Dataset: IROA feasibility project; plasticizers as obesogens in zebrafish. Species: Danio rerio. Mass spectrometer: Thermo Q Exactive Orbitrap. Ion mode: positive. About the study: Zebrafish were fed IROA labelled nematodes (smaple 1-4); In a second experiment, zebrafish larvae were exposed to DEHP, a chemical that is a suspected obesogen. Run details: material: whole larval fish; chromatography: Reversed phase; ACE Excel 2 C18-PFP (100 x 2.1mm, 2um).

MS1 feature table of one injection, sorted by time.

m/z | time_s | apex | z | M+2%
80.050 | 65 | 4.7e4 | - | -
141.054 | 65 | 4.1e4 | - | -
152.032 | 65 | 3.8e4 | - | -
142.047 | 66 | 8.9e4 | - | -
122.586 | 66 | 6.8e4 | - | -
244.165 | 66 | 4.3e4 | - | -
158.105 | 67 | 9.2e4 | 2 | -
145.594 | 67 | 7.7e4 | - | -
434.118 | 67 | 5.3e4 | 2 | -
91.524 | 68 | 5.8e4 | - | -
255.096 | 68 | 1.0e5 | 1 | -
123.055 | 68 | 5.0e4 | - | -
167.110 | 68 | 5.4e4 | - | -
90.502 | 68 | 4.9e4 | - | -
106.517 | 68 | 8.5e4 | - | -
92.522 | 69 | 1.9e5 | - | -
124.079 | 69 | 1.9e5 | 1 | -
180.984 | 69 | 1.4e5 | - | -
118.508 | 69 | 7.8e4 | - | -
219.972 | 69 | 7.3e4 | - | -
110.017 | 69 | 4.5e4 | - | -
139.053 | 69 | 2.1e5 | - | -
137.001 | 69 | 1.8e5 | - | -
127.513 | 69 | 1.7e5 | - | -
240.986 | 69 | 1.6e5 | - | -
178.946 | 69 | 1.5e5 | - | -
107.000 | 69 | 1.5e5 | - | -
100.014 | 69 | 1.2e5 | - | -
176.128 | 69 | 1.0e5 | - | -
88.506 | 69 | 9.3e4 | - | -
116.977 | 69 | 7.9e4 | - | -
102.003 | 69 | 7.3e4 | - | -
146.007 | 69 | 6.4e4 | - | -
203.999 | 69 | 5.0e4 | - | -
90.548 | 69 | 4.7e4 | - | -
256.959 | 69 | 4.6e4 | - | -
80.021 | 69 | 3.2e5 | - | -
130.590 | 69 | 8.7e4 | - | -
203.149 | 69 | 7.0e4 | - | -
109.521 | 69 | 5.5e4 | - | -
196.956 | 69 | 5.1e4 | - | -
151.084 | 69 | 4.4e4 | - | -
260.171 | 69 | 4.9e4 | - | -
138.059 | 69 | 4.5e4 | - | -
123.103 | 69 | 6.7e4 | - | -
205.118 | 70 | 2.9e5 | 1 | -
121.096 | 70 | 1.0e5 | - | -
175.107 | 70 | 7.9e4 | - | -
268.112 | 70 | 7.5e4 | - | -
173.092 | 70 | 4.7e4 | - | -
112.050 | 70 | 4.9e4 | - | -
106.023 | 70 | 1.6e5 | - | -
172.116 | 70 | 1.5e5 | 3 | -
244.128 | 70 | 1.4e5 | - | -
257.670 | 70 | 5.8e4 | 2 | -
203.114 | 70 | 5.7e4 | - | -
174.991 | 71 | 2.7e5 | - | -
159.112 | 71 | 1.8e5 | - | -
236.110 | 71 | 6.8e4 | 1 | -
128.986 | 71 | 5.9e4 | - | -
90.504 | 71 | 4.3e4 | - | -
152.002 | 71 | 7.7e4 | - | -
201.620 | 71 | 5.9e4 | - | -
110.975 | 71 | 4.7e4 | - | -
94.515 | 71 | 7.9e4 | - | -
119.018 | 71 | 8.7e4 | - | -
135.003 | 71 | 5.6e4 | - | -
146.996 | 71 | 5.5e4 | - | -
115.530 | 71 | 4.1e4 | - | -
190.963 | 71 | 3.7e4 | - | -
193.001 | 72 | 1.7e5 | - | -
188.022 | 72 | 1.2e5 | - | -
170.012 | 72 | 1.2e5 | - | -
165.007 | 72 | 4.6e4 | - | -
515.143 | 72 | 4.7e4 | 2 | -
141.065 | 73 | 3.9e4 | - | -
146.117 | 74 | 1.5e5 | 1 | -
143.039 | 74 | 6.0e4 | - | -
189.123 | 74 | 1.2e5 | 1 | -
82.537 | 76 | 2.0e5 | - | -
159.112 | 76 | 1.7e5 | 1 | -
244.129 | 76 | 1.5e5 | - | -
236.110 | 76 | 6.8e4 | 1 | -
162.998 | 77 | 3.2e5 | - | -
159.100 | 77 | 4.8e4 | - | -
112.050 | 77 | 4.3e4 | - | -
219.133 | 78 | 6.1e4 | 1 | -
111.039 | 78 | 1.7e5 | - | -
102.535 | 78 | 9.1e4 | - | -
90.503 | 78 | 4.5e4 | - | -
104.523 | 78 | 4.2e4 | - | -
88.076 | 78 | 1.1e5 | - | -
233.124 | 78 | 6.1e4 | - | -
164.994 | 78 | 5.1e4 | - | -
120.077 | 78 | 5.6e4 | - | -
211.002 | 78 | 5.3e4 | - | -
162.076 | 79 | 5.2e4 | - | -
113.034 | 81 | 5.2e4 | - | -
88.076 | 81 | 1.1e5 | - | -
198.037 | 84 | 6.5e4 | - | -
203.103 | 84 | 5.0e4 | - | -
134.045 | 84 | 1.7e5 | - | -
158.045 | 84 | 9.1e4 | 1 | -
137.023 | 84 | 8.7e4 | - | -
136.062 | 86 | 2.1e5 | 1 | -
107.070 | 86 | 9.4e4 | - | -
124.097 | 86 | 7.1e4 | - | -
153.053 | 87 | 1.8e5 | - | -
198.062 | 87 | 5.7e4 | - | -
236.008 | 87 | 4.4e4 | - | -
325.088 | 87 | 2.8e5 | 1 | -
79.520 | 87 | 9.7e4 | - | -
291.117 | 87 | 6.4e4 | 1 | -
197.115 | 87 | 5.3e4 | - | -
104.523 | 87 | 5.0e4 | - | -
90.504 | 87 | 4.4e4 | - | -
190.013 | 87 | 2.9e5 | 1 | -
100.932 | 87 | 3.9e4 | - | -
150.078 | 88 | 6.9e4 | - | -
173.092 | 89 | 8.7e4 | - | -
130.602 | 89 | 5.3e4 | - | -
82.026 | 89 | 1.1e5 | - | -
308.089 | 91 | 4.8e4 | - | -
130.098 | 93 | 6.6e4 | - | -
108.536 | 93 | 4.1e4 | - | -
266.073 | 93 | 5.1e4 | - | -
112.050 | 94 | 3.1e5 | - | -
169.061 | 94 | 7.7e4 | - | -
124.063 | 94 | 7.5e4 | - | -
146.092 | 95 | 7.2e4 | - | -
257.096 | 97 | 4.4e4 | - | -
114.531 | 97 | 4.4e4 | - | -
115.039 | 97 | 2.2e5 | 1 | 5
129.055 | 98 | 9.6e4 | 1 | -
197.012 | 98 | 3.9e4 | - | -
113.060 | 98 | 2.4e5 | 1 | -
172.108 | 99 | 5.0e4 | - | -
125.032 | 100 | 1.7e5 | - | -
90.020 | 100 | 6.7e4 | - | -
109.526 | 100 | 3.8e4 | - | -
103.050 | 101 | 1.5e5 | - | -
89.071 | 102 | 8.6e4 | - | -
349.053 | 103 | 6.8e4 | 1 | -
190.143 | 103 | 4.4e4 | - | -
148.019 | 103 | 7.9e4 | - | -
124.526 | 104 | 4.0e4 | - | -
189.123 | 105 | 6.0e4 | - | -
155.031 | 105 | 5.8e4 | - | -
152.031 | 105 | 8.4e4 | - | -
134.534 | 105 | 7.8e4 | - | -
331.160 | 105 | 4.4e4 | - | -
115.520 | 105 | 4.2e4 | - | -
185.030 | 106 | 6.1e4 | - | -
270.998 | 106 | 4.7e4 | - | -
126.027 | 107 | 3.8e4 | - | -
193.623 | 108 | 7.0e4 | - | -
147.065 | 108 | 3.9e4 | - | -
129.055 | 108 | 4.2e4 | - | -
361.182 | 109 | 3.1e5 | 1 | -
255.011 | 109 | 1.2e5 | - | -
140.534 | 109 | 5.9e4 | - | -
190.499 | 109 | 4.2e4 | - | -
283.007 | 110 | 3.0e5 | - | -
116.024 | 110 | 2.4e5 | 1 | -
121.072 | 110 | 1.4e5 | - | -
119.090 | 110 | 1.1e5 | - | -
137.015 | 110 | 8.5e4 | - | -
278.027 | 110 | 8.1e4 | - | -
151.042 | 110 | 7.1e4 | - | -
237.000 | 110 | 6.3e4 | - | -
116.013 | 110 | 5.7e4 | - | -
158.030 | 110 | 5.2e4 | - | -
136.039 | 110 | 5.0e4 | - | -
269.017 | 110 | 4.9e4 | - | -
336.024 | 110 | 3.8e4 | - | -
293.999 | 110 | 3.1e5 | 1 | 8
317.051 | 110 | 2.0e5 | - | -
435.047 | 110 | 1.5e5 | - | -
133.032 | 110 | 1.5e5 | - | -
419.083 | 110 | 1.4e5 | - | -
237.010 | 110 | 1.4e5 | - | -
215.078 | 110 | 1.1e5 | - | -
226.013 | 110 | 1.1e5 | - | -
244.112 | 110 | 1.1e5 | - | -
149.024 | 110 | 1.0e5 | - | -
194.524 | 110 | 9.7e4 | - | -
72.007 | 110 | 8.5e4 | - | -
176.998 | 110 | 8.4e4 | - | -
126.514 | 110 | 8.3e4 | - | -
217.526 | 110 | 7.1e4 | 1 | -
451.021 | 110 | 5.6e4 | - | -
180.040 | 110 | 5.4e4 | 2 | -
156.509 | 110 | 5.0e4 | - | -
386.239 | 110 | 4.4e4 | - | -
171.007 | 110 | 4.2e4 | - | -
215.016 | 110 | 4.1e4 | - | -
210.039 | 110 | 4.0e4 | - | -
243.018 | 110 | 9.8e4 | - | -
128.009 | 110 | 7.8e4 | - | -
146.020 | 110 | 7.0e4 | - | -
247.998 | 110 | 6.8e4 | - | -
232.076 | 110 | 5.2e4 | - | -
157.026 | 110 | 5.1e4 | - | -
297.971 | 110 | 4.8e4 | - | -
297.032 | 110 | 3.9e4 | - | -
633.093 | 110 | 3.8e4 | - | -
128.107 | 110 | 5.6e4 | - | -
236.110 | 111 | 6.2e4 | - | -
244.128 | 112 | 1.2e5 | - | -
168.065 | 112 | 8.9e4 | - | -
247.128 | 114 | 4.6e4 | - | -
273.653 | 115 | 1.1e5 | 2 | -
175.107 | 116 | 1.9e5 | 1 | -
139.050 | 117 | 3.2e5 | 1 | -
102.535 | 117 | 4.3e4 | - | -
175.002 | 118 | 2.1e5 | 1 | 8
138.043 | 118 | 1.0e5 | - | -
183.051 | 118 | 5.1e4 | - | -
295.066 | 118 | 3.1e5 | 1 | -
182.104 | 118 | 1.6e5 | 1 | -
126.524 | 118 | 4.4e4 | - | -
202.629 | 121 | 4.0e4 | 2 | -
117.055 | 123 | 8.3e4 | - | -
187.107 | 127 | 8.6e4 | 1 | -
244.129 | 129 | 6.2e4 | - | -
205.118 | 129 | 5.3e4 | - | -
250.080 | 130 | 1.4e5 | 1 | -
228.097 | 130 | 1.3e5 | - | -
367.159 | 130 | 4.4e4 | - | -
126.027 | 131 | 4.7e4 | - | -
266.053 | 131 | 6.2e4 | - | -
196.047 | 131 | 3.9e4 | - | -
148.019 | 131 | 8.6e4 | - | -
154.083 | 132 | 5.4e4 | - | -
219.133 | 133 | 4.4e4 | - | -
122.027 | 133 | 1.6e5 | - | -
123.047 | 133 | 6.8e4 | - | -
104.034 | 133 | 4.5e4 | - | -
119.524 | 133 | 2.9e5 | - | -
224.110 | 133 | 7.0e4 | 1 | -
179.004 | 133 | 5.8e4 | - | -
110.519 | 134 | 1.6e5 | - | -
145.029 | 134 | 1.5e5 | - | -
131.032 | 134 | 1.4e5 | - | -
232.128 | 134 | 1.4e5 | - | -
101.023 | 134 | 8.9e4 | - | -
299.119 | 134 | 4.4e4 | - | -
90.549 | 135 | 3.9e4 | - | -
107.033 | 144 | 3.7e4 | - | -
187.986 | 147 | 1.0e5 | - | -
332.074 | 147 | 4.2e4 | - | -
79.520 | 149 | 9.2e4 | - | -
164.147 | 149 | 8.3e4 | - | -
76.039 | 149 | 4.6e4 | - | -
143.162 | 149 | 7.3e4 | - | -
140.152 | 150 | 1.4e5 | - | -
95.153 | 150 | 1.0e5 | - | -
144.992 | 150 | 9.2e4 | - | -
348.068 | 150 | 3.9e4 | - | -
169.976 | 150 | 7.1e4 | - | -
143.958 | 151 | 9.9e4 | - | -
125.071 | 151 | 3.9e4 | - | -
90.110 | 151 | 6.6e4 | - | -
119.045 | 151 | 4.4e4 | - | -
222.074 | 151 | 4.4e4 | - | -
160.104 | 152 | 2.2e5 | - | -
139.119 | 152 | 1.3e5 | - | -
154.083 | 152 | 1.1e5 | - | -
133.099 | 152 | 6.3e4 | - | -
114.971 | 152 | 4.8e4 | - | -
79.520 | 152 | 9.2e4 | - | -
87.100 | 152 | 7.4e4 | - | -
136.115 | 152 | 4.4e4 | - | -
140.961 | 152 | 4.4e4 | - | -
134.106 | 152 | 7.0e4 | - | -
145.954 | 153 | 4.6e4 | - | -
92.522 | 154 | 1.6e5 | - | -
142.962 | 154 | 5.4e4 | - | -
166.073 | 154 | 5.2e4 | - | -
90.504 | 154 | 3.8e4 | - | -
157.973 | 158 | 9.5e4 | - | -
79.022 | 160 | 5.2e4 | - | -
247.128 | 161 | 3.8e4 | - | -
142.123 | 163 | 1.2e5 | 1 | -
79.022 | 163 | 4.9e4 | - | -
175.107 | 164 | 9.8e4 | 1 | -
171.534 | 164 | 1.2e5 | 2 | -
245.076 | 164 | 1.3e5 | 1 | -
267.058 | 164 | 7.3e4 | - | -
233.149 | 165 | 3.9e4 | - | -
88.076 | 167 | 1.1e5 | - | -
148.039 | 168 | 5.0e4 | - | -
145.000 | 168 | 5.0e4 | - | -
161.032 | 172 | 4.4e4 | - | -
121.040 | 173 | 2.1e5 | 1 | -
79.022 | 175 | 5.0e4 | - | -
126.027 | 176 | 4.7e4 | - | -
158.154 | 179 | 4.0e4 | - | -
141.978 | 180 | 1.2e5 | - | -
88.076 | 182 | 1.1e5 | - | -
182.067 | 184 | 1.7e5 | 1 | -
113.060 | 188 | 9.3e4 | - | -
239.101 | 188 | 1.2e5 | - | -
153.052 | 188 | 1.1e5 | - | -
240.109 | 189 | 5.9e4 | - | -
165.064 | 189 | 5.2e4 | - | -
238.092 | 189 | 1.3e5 | - | -
164.056 | 190 | 5.2e4 | - | -
90.976 | 190 | 1.0e5 | - | -
201.028 | 191 | 6.5e4 | 2 | -
322.077 | 192 | 2.0e5 | 1 | 4
189.521 | 192 | 9.6e4 | 2 | -
127.989 | 195 | 5.5e4 | - | -
146.165 | 200 | 5.2e4 | - | -
90.504 | 200 | 3.9e4 | - | -
125.069 | 202 | 5.2e4 | - | -
210.083 | 203 | 1.6e5 | - | -
123.044 | 203 | 1.0e5 | - | -
187.098 | 203 | 1.8e5 | - | -
129.064 | 203 | 1.1e5 | - | -
204.063 | 203 | 1.0e5 | 1 | -
272.053 | 203 | 5.6e4 | - | -
153.064 | 203 | 4.8e4 | - | -
89.035 | 204 | 1.5e5 | - | -
113.023 | 205 | 5.6e4 | - | -
140.982 | 207 | 7.9e4 | - | -
166.073 | 208 | 7.6e4 | - | -
188.054 | 208 | 4.8e4 | - | -
160.973 | 210 | 4.7e4 | - | -
139.022 | 212 | 4.8e4 | - | -
130.017 | 213 | 7.1e4 | - | -
181.060 | 213 | 2.1e5 | - | -
202.033 | 213 | 1.5e5 | - | -
159.535 | 213 | 9.7e4 | 2 | -
148.026 | 214 | 2.4e5 | - | -
226.057 | 214 | 6.8e4 | - | -
150.529 | 214 | 3.9e4 | - | -
182.067 | 214 | 1.1e5 | 1 | -
88.076 | 214 | 1.1e5 | - | -
102.535 | 214 | 4.1e4 | - | -
101.059 | 216 | 1.1e5 | - | -
147.065 | 216 | 1.0e5 | - | -
122.528 | 216 | 5.3e4 | - | -
169.047 | 216 | 1.6e5 | 1 | -
131.534 | 216 | 4.9e4 | - | -
164.092 | 216 | 4.2e4 | - | -
186.616 | 218 | 9.3e4 | 2 | -
88.076 | 219 | 9.7e4 | - | -
163.964 | 225 | 4.3e4 | - | -
90.020 | 226 | 7.6e4 | - | -
93.015 | 226 | 4.5e4 | - | -
102.535 | 226 | 3.9e4 | - | -
224.110 | 227 | 4.4e4 | - | -
232.128 | 227 | 7.5e4 | - | -
204.133 | 230 | 9.3e4 | - | -
118.942 | 236 | 3.9e4 | - | -
88.076 | 239 | 1.0e5 | - | -
139.087 | 239 | 7.3e4 | - | -
79.520 | 242 | 9.7e4 | - | -
204.133 | 242 | 6.7e4 | 1 | -
90.976 | 243 | 9.4e4 | - | -
139.037 | 248 | 5.9e4 | - | -
99.044 | 249 | 8.5e4 | 1 | 10
167.977 | 249 | 1.0e5 | - | -
88.076 | 249 | 9.5e4 | - | -
137.987 | 249 | 1.2e5 | - | -
88.525 | 250 | 1.1e5 | - | -
151.096 | 251 | 1.7e5 | - | -
168.123 | 251 | 4.6e4 | - | -
196.154 | 252 | 4.6e4 | - | -
90.976 | 253 | 9.0e4 | - | -
90.976 | 255 | 1.0e5 | - | -
147.989 | 259 | 4.1e4 | - | -
90.976 | 259 | 9.5e4 | - | -
97.008 | 260 | 4.5e4 | - | -
88.076 | 261 | 9.7e4 | - | -
90.976 | 263 | 9.6e4 | - | -
129.019 | 264 | 5.9e4 | - | -
88.076 | 266 | 9.9e4 | - | -
79.520 | 267 | 8.3e4 | - | -
203.139 | 268 | 4.1e4 | - | -
116.966 | 271 | 1.6e5 | - | -
139.087 | 271 | 4.2e4 | - | -
162.007 | 272 | 1.1e5 | - | -
125.002 | 273 | 5.8e4 | - | -
90.976 | 273 | 9.7e4 | - | -
172.977 | 273 | 5.2e4 | - | -
146.029 | 275 | 5.9e4 | - | -
134.986 | 281 | 3.7e4 | - | -
138.986 | 286 | 9.9e4 | - | -
88.076 | 287 | 9.4e4 | - | -
88.076 | 290 | 9.2e4 | - | -
204.122 | 293 | 1.2e5 | 1 | -
88.076 | 295 | 9.3e4 | - | -
126.998 | 295 | 5.0e4 | - | -
100.112 | 297 | 1.4e5 | - | -
106.992 | 298 | 6.0e4 | - | -
105.003 | 300 | 5.8e4 | - | -
148.976 | 301 | 3.0e5 | - | -
166.986 | 303 | 7.8e4 | - | -
